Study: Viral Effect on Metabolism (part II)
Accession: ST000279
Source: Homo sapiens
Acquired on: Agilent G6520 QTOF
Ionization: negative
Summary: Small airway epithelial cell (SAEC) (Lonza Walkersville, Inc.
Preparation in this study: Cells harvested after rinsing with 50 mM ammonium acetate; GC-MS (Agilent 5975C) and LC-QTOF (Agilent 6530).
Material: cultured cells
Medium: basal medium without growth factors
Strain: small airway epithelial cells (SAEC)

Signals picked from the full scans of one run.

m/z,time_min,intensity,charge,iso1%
596.524,1.66,2.9e3,-,-
205.159,1.66,2.6e3,-,-
386.817,1.66,1.1e3,-,-
605.994,1.66,1.1e3,-,-
313.079,1.67,2.9e3,-,-
165.038,1.69,2.8e3,-,-
830.603,1.69,1.3e3,-,-
185.154,1.69,1.2e3,-,-
803.588,1.71,1.1e3,-,-
781.475,1.72,3.1e3,-,-
773.463,1.72,2.5e3,-,-
783.452,1.72,2.3e3,-,-
623.367,1.72,2.1e3,-,-
738.490,1.72,1.8e3,-,-
409.198,1.72,1.3e3,-,-
756.540,1.72,1.2e3,-,-
564.341,1.74,2.7e3,-,-
625.391,1.74,2.6e3,-,-
633.393,1.74,2.2e3,-,-
261.126,1.74,2.1e3,-,-
590.351,1.74,2.1e3,-,-
711.429,1.74,1.5e3,-,-
486.259,1.74,1.5e3,-,-
799.481,1.74,1.4e3,-,-
287.105,1.74,1.4e3,-,-
496.272,1.74,1.2e3,-,-
826.522,1.74,1.2e3,-,-
768.509,1.74,1.1e3,-,-
801.455,1.74,1.1e3,-,-
673.472,1.74,1.1e3,-,-
906.584,1.74,1.1e3,-,-
334.145,1.76,3.2e3,-,-
446.269,1.76,2.9e3,-,-
318.149,1.76,2.7e3,-,-
420.243,1.76,2.2e3,-,-
361.192,1.76,2.1e3,-,-
757.436,1.76,2.0e3,-,-
383.125,1.76,1.9e3,-,-
248.053,1.76,1.9e3,-,-
492.292,1.76,1.9e3,-,-
636.361,1.76,1.8e3,-,-
457.285,1.76,1.8e3,-,-
647.367,1.76,1.8e3,-,-
347.210,1.76,1.7e3,-,-
775.435,1.76,1.6e3,-,-
521.300,1.76,1.6e3,-,-
629.363,1.76,1.5e3,-,-
606.347,1.76,1.5e3,-,-
429.258,1.76,1.4e3,-,-
611.346,1.76,1.3e3,-,-
627.367,1.76,1.2e3,-,-
534.295,1.76,1.2e3,-,-
584.338,1.76,1.2e3,-,-
493.285,1.76,1.2e3,-,-
549.297,1.76,1.2e3,-,-
809.447,1.76,1.2e3,-,-
454.248,1.76,1.1e3,-,-
652.384,1.76,1.1e3,-,-
134.976,1.76,1.1e3,-,-
463.285,1.77,3.3e3,-,-
391.244,1.77,3.0e3,-,-
263.105,1.77,2.8e3,-,-
661.373,1.77,2.8e3,1,65
592.333,1.77,2.8e3,1,53
503.284,1.77,2.7e3,-,-
262.075,1.77,2.7e3,-,-
460.295,1.77,2.6e3,-,-
462.279,1.77,2.5e3,-,-
404.234,1.77,2.5e3,-,-
377.192,1.77,2.1e3,-,-
497.283,1.77,2.0e3,-,-
736.511,1.77,1.9e3,-,-
430.248,1.77,1.9e3,-,-
289.121,1.77,1.8e3,-,-
369.105,1.77,1.8e3,-,-
505.282,1.77,1.8e3,-,-
477.309,1.77,1.8e3,-,-
689.370,1.77,1.6e3,-,-
618.351,1.77,1.6e3,-,-
545.304,1.77,1.5e3,-,-
537.321,1.77,1.4e3,-,-
557.315,1.77,1.4e3,-,-
347.090,1.77,1.4e3,-,-
575.314,1.77,1.4e3,-,-
539.309,1.77,1.4e3,-,-
145.036,1.77,1.3e3,-,-
366.141,1.77,1.3e3,-,-
423.099,1.77,1.2e3,-,-
679.365,1.77,1.2e3,-,-
349.195,1.77,1.2e3,-,-
677.368,1.77,1.2e3,-,-
620.330,1.77,1.1e3,-,-
634.372,1.77,1.1e3,-,-
617.466,1.77,1.1e3,-,-
758.424,1.77,1.1e3,-,-
558.316,1.77,1.1e3,-,-
274.054,1.79,3.4e3,-,-
517.286,1.79,3.3e3,-,-
255.028,1.79,3.2e3,-,-
476.316,1.79,2.8e3,-,-
617.355,1.79,2.5e3,-,-
488.273,1.79,2.5e3,-,-
230.988,1.79,2.3e3,-,-
345.090,1.79,2.3e3,-,-
388.134,1.79,2.3e3,-,-
339.035,1.79,2.2e3,-,-
621.356,1.79,2.2e3,-,-
531.292,1.79,2.0e3,-,-
514.289,1.79,2.0e3,-,-
501.284,1.79,2.0e3,-,-
486.255,1.79,2.0e3,-,-
495.284,1.79,1.9e3,-,-
450.304,1.79,1.7e3,-,-
563.349,1.79,1.6e3,-,-
566.314,1.79,1.5e3,-,-
548.300,1.79,1.5e3,-,-
619.347,1.79,1.4e3,-,-
528.279,1.79,1.4e3,-,-
554.333,1.79,1.4e3,-,-
542.305,1.79,1.4e3,-,-
430.974,1.79,1.2e3,-,-
559.298,1.79,1.2e3,-,-
350.114,1.79,1.1e3,-,-
626.381,1.79,1.1e3,-,-
688.390,1.79,1.1e3,-,-
515.292,1.81,3.4e3,-,-
325.021,1.81,3.2e3,-,-
513.293,1.81,3.2e3,-,-
304.170,1.81,3.1e3,-,-
472.254,1.81,2.9e3,-,-
257.047,1.81,2.4e3,-,-
192.070,1.81,2.4e3,-,-
583.349,1.81,2.3e3,-,-
494.289,1.81,2.3e3,-,-
543.302,1.81,2.2e3,-,-
471.268,1.81,2.0e3,-,-
530.297,1.81,2.0e3,-,-
516.288,1.81,2.0e3,-,-
574.313,1.81,1.9e3,-,-
500.267,1.81,1.8e3,-,-
556.326,1.81,1.7e3,-,-
406.248,1.81,1.6e3,-,-
392.241,1.81,1.5e3,-,-
544.301,1.81,1.4e3,-,-
527.282,1.81,1.4e3,-,-
540.313,1.81,1.3e3,-,-
532.301,1.81,1.3e3,-,-
706.390,1.81,1.3e3,-,-
317.098,1.81,1.3e3,-,-
485.281,1.81,1.3e3,-,-
423.273,1.81,1.3e3,-,-
232.925,1.81,1.2e3,-,-
156.952,1.81,1.2e3,-,-
589.362,1.81,1.1e3,-,-
195.038,1.81,1.1e3,-,-
204.914,1.82,3.4e3,-,-
529.289,1.82,3.1e3,-,-
237.092,1.82,2.1e3,-,-
132.996,1.82,1.7e3,-,-
499.281,1.82,1.6e3,-,-
603.349,1.82,1.6e3,-,-
457.281,1.82,1.6e3,-,-
518.280,1.82,1.4e3,-,-
456.262,1.82,1.4e3,-,-
176.984,1.84,2.3e3,-,-
538.324,1.84,1.5e3,-,-
693.443,1.84,1.3e3,-,-
235.112,1.84,1.1e3,-,-
734.532,1.86,3.0e3,1,74
494.300,1.86,1.9e3,-,-
752.539,1.86,1.7e3,-,-
737.524,1.86,1.6e3,-,-
570.470,1.86,1.6e3,-,-
667.425,1.86,1.6e3,-,-
138.942,1.87,2.8e3,-,-
575.491,1.87,1.9e3,-,-
576.494,1.87,1.6e3,-,-
132.937,1.87,1.3e3,-,-
738.508,1.89,2.1e3,-,-
697.295,1.89,1.5e3,-,-
495.279,1.89,1.3e3,-,-
460.307,1.91,2.0e3,-,-
537.338,1.91,1.9e3,-,-
815.554,1.91,1.1e3,-,-
842.587,1.92,3.3e3,1,56
780.570,1.92,3.1e3,-,-
489.289,1.92,2.9e3,-,-
644.597,1.92,2.7e3,-,-
736.524,1.92,2.5e3,-,-
445.289,1.92,2.4e3,-,-
750.547,1.92,1.9e3,1,58
508.472,1.92,1.7e3,1,50
510.485,1.92,1.4e3,-,-
420.261,1.92,1.3e3,-,-
563.354,1.92,1.3e3,-,-
784.562,1.92,1.2e3,-,-
476.334,1.94,3.5e3,-,-
534.487,1.94,3.2e3,1,48
347.213,1.94,2.4e3,-,-
511.319,1.94,2.1e3,-,-
680.587,1.94,1.8e3,-,-
364.237,1.94,1.7e3,-,-
369.274,1.94,1.6e3,-,-
464.297,1.94,1.4e3,-,-
287.228,1.94,1.4e3,-,-
565.319,1.94,1.3e3,-,-
808.607,1.94,1.2e3,-,-
840.571,1.94,1.1e3,-,-
870.620,1.94,1.1e3,-,-
669.432,1.94,1.1e3,-,-
149.010,1.96,3.3e3,-,-
365.228,1.96,2.9e3,-,-
239.238,1.96,2.8e3,-,-
450.313,1.96,2.1e3,-,-
594.509,1.96,1.9e3,1,51
651.519,1.96,1.8e3,-,-
624.407,1.96,1.6e3,-,-
488.288,1.96,1.6e3,-,-
774.551,1.96,1.5e3,1,57
431.274,1.96,1.5e3,-,-
679.549,1.96,1.4e3,-,-
502.347,1.96,1.4e3,-,-
672.466,1.96,1.4e3,-,-
674.642,1.96,1.4e3,-,-
462.286,1.96,1.3e3,-,-
570.479,1.96,1.3e3,-,-
782.555,1.96,1.3e3,-,-
728.523,1.96,1.3e3,-,-
490.301,1.96,1.3e3,-,-
872.636,1.96,1.2e3,-,-
538.332,1.96,1.2e3,-,-
273.240,1.96,1.2e3,-,-
760.547,1.96,1.1e3,-,-
740.498,1.96,1.1e3,-,-
409.271,1.96,1.1e3,-,-
802.581,1.97,3.2e3,-,-
682.589,1.97,3.1e3,-,-
91.023,1.97,2.5e3,-,-
695.313,1.97,2.3e3,1,46
599.531,1.97,1.9e3,-,-
700.497,1.97,1.6e3,-,-
748.540,1.97,1.4e3,-,-
375.306,1.97,1.3e3,-,-
436.281,1.97,1.3e3,-,-
261.128,1.97,1.3e3,-,-
705.584,1.97,1.3e3,-,-
734.660,1.97,1.1e3,-,-
815.564,1.97,1.1e3,-,-
833.592,1.97,1.1e3,-,-
389.318,1.99,2.9e3,-,-
449.340,1.99,2.7e3,-,-
616.468,1.99,2.1e3,-,-
653.532,1.99,2.1e3,-,-
807.588,1.99,2.0e3,1,60
704.613,1.99,1.7e3,-,-
618.580,1.99,1.3e3,-,-
700.561,1.99,1.1e3,-,-
731.536,1.99,1.1e3,-,-
759.564,2.01,2.3e3,-,-
860.602,2.01,1.4e3,-,-
645.599,2.01,1.4e3,-,-
401.324,2.01,1.4e3,-,-
654.546,2.01,1.2e3,-,-
708.646,2.02,3.4e3,-,-
698.549,2.02,2.9e3,-,-
373.292,2.02,2.2e3,-,-
834.590,2.02,1.9e3,1,52
625.500,2.02,1.8e3,-,-
428.872,2.02,1.7e3,-,-
620.596,2.02,1.6e3,1,57
419.258,2.02,1.2e3,-,-
672.625,2.02,1.1e3,1,59
649.631,2.06,2.6e3,1,50
341.305,2.06,2.6e3,1,30
343.320,2.06,1.5e3,-,-
828.586,2.06,1.5e3,-,-
726.523,2.06,1.2e3,-,-
148.041,2.07,2.2e3,-,-
679.555,2.07,1.5e3,-,-
279.231,2.07,1.2e3,-,-
254.220,2.07,1.1e3,-,-
341.110,2.09,2.5e3,-,-
282.252,2.09,1.4e3,-,-
430.871,2.09,1.4e3,-,-
239.237,2.11,3.1e3,-,-
133.066,2.11,2.6e3,-,-
446.198,2.11,2.5e3,-,-
329.166,2.11,1.6e3,-,-
181.069,2.11,1.2e3,-,-
221.158,2.12,2.6e3,-,-
233.189,2.12,2.4e3,-,-
473.221,2.14,3.2e3,-,-
366.110,2.14,3.0e3,-,-
337.234,2.14,2.3e3,-,-
325.189,2.14,1.4e3,-,-
419.244,2.14,1.1e3,-,-
359.161,2.16,1.3e3,-,-
247.170,2.17,1.9e3,-,-
225.085,2.17,1.8e3,-,-
253.078,2.19,2.0e3,-,-
365.263,2.19,1.5e3,-,-
352.856,2.19,1.4e3,-,-
135.046,2.19,1.2e3,-,-
212.076,2.21,2.1e3,-,-
388.815,2.21,1.7e3,-,-
144.045,2.21,1.6e3,-,-
354.852,2.21,1.6e3,-,-
286.099,2.21,1.1e3,-,-
386.817,2.22,1.5e3,-,-
390.812,2.22,1.2e3,-,-
706.991,2.22,1.1e3,-,-
116.998,2.24,1.1e3,-,-
777.563,2.26,2.8e3,-,-
399.114,2.26,2.2e3,-,-
856.603,2.26,2.1e3,1,55
834.592,2.26,1.7e3,1,43
685.594,2.26,1.6e3,-,-
852.548,2.26,1.3e3,1,60
747.562,2.26,1.3e3,-,-
347.009,2.26,1.2e3,-,-
230.987,2.26,1.1e3,-,-
710.622,2.26,1.1e3,-,-
774.544,2.27,2.0e3,-,-
773.577,2.27,1.7e3,-,-
683.591,2.27,1.7e3,-,-
220.066,2.27,1.5e3,-,-
262.073,2.27,1.4e3,-,-
934.616,2.27,1.3e3,1,57
714.532,2.27,1.2e3,-,-
906.587,2.27,1.1e3,-,-
698.549,2.29,3.3e3,-,-
1034.991,2.29,3.0e3,-,-
828.574,2.29,2.8e3,-,-
686.600,2.29,1.8e3,-,-
261.059,2.29,1.8e3,-,-
183.009,2.29,1.7e3,-,-
145.059,2.29,1.6e3,-,-
257.237,2.29,1.4e3,-,-
701.543,2.29,1.4e3,-,-
880.579,2.29,1.4e3,1,63
695.462,2.29,1.3e3,1,55
365.110,2.29,1.1e3,-,-
684.599,2.31,3.3e3,-,-
202.054,2.31,2.1e3,-,-
168.966,2.31,2.1e3,-,-
297.152,2.31,1.9e3,-,-
116.957,2.31,1.9e3,-,-
700.521,2.31,1.8e3,-,-
181.071,2.31,1.7e3,-,-
148.995,2.31,1.3e3,-,-
118.980,2.31,1.1e3,-,-
269.247,2.32,2.7e3,-,-
173.958,2.32,2.5e3,-,-
239.076,2.32,2.1e3,-,-
207.012,2.32,1.9e3,-,-
155.946,2.32,1.7e3,-,-
291.102,2.32,1.6e3,-,-
156.946,2.32,1.5e3,-,-
205.056,2.32,1.4e3,-,-
271.031,2.32,1.2e3,-,-
351.095,2.32,1.2e3,-,-
329.175,2.32,1.1e3,-,-
691.974,2.32,1.1e3,-,-
196.995,2.32,1.1e3,-,-
867.002,2.34,2.9e3,1,25
253.021,2.34,2.6e3,-,-
174.956,2.34,1.9e3,-,-
128.035,2.34,1.4e3,-,-
706.995,2.34,1.1e3,-,-
882.995,2.36,2.8e3,-,-
388.152,2.36,1.8e3,-,-
138.021,2.36,1.4e3,-,-
306.999,2.36,1.3e3,-,-
112.985,2.36,1.2e3,-,-
285.269,2.36,1.2e3,-,-
267.232,2.36,1.2e3,-,-
715.973,2.37,2.4e3,-,-
339.201,2.37,1.9e3,-,-
727.992,2.37,1.6e3,-,-
812.549,2.37,1.3e3,-,-
137.027,2.39,3.5e3,-,-
849.608,2.39,3.3e3,-,-
645.451,2.39,2.7e3,1,40
808.613,2.39,2.6e3,-,-
739.521,2.39,2.6e3,-,-
784.580,2.39,2.5e3,-,-
685.515,2.39,1.9e3,-,-
826.534,2.39,1.8e3,-,-
669.448,2.39,1.7e3,1,55
829.580,2.39,1.7e3,-,-
657.484,2.39,1.5e3,-,-
659.501,2.39,1.4e3,-,-
840.573,2.39,1.4e3,-,-
855.568,2.39,1.3e3,-,-
783.002,2.39,1.1e3,-,-
810.678,2.41,2.1e3,-,-
618.481,2.41,2.0e3,-,-
757.556,2.41,1.4e3,-,-
642.481,2.41,1.3e3,-,-
866.008,2.41,1.2e3,-,-
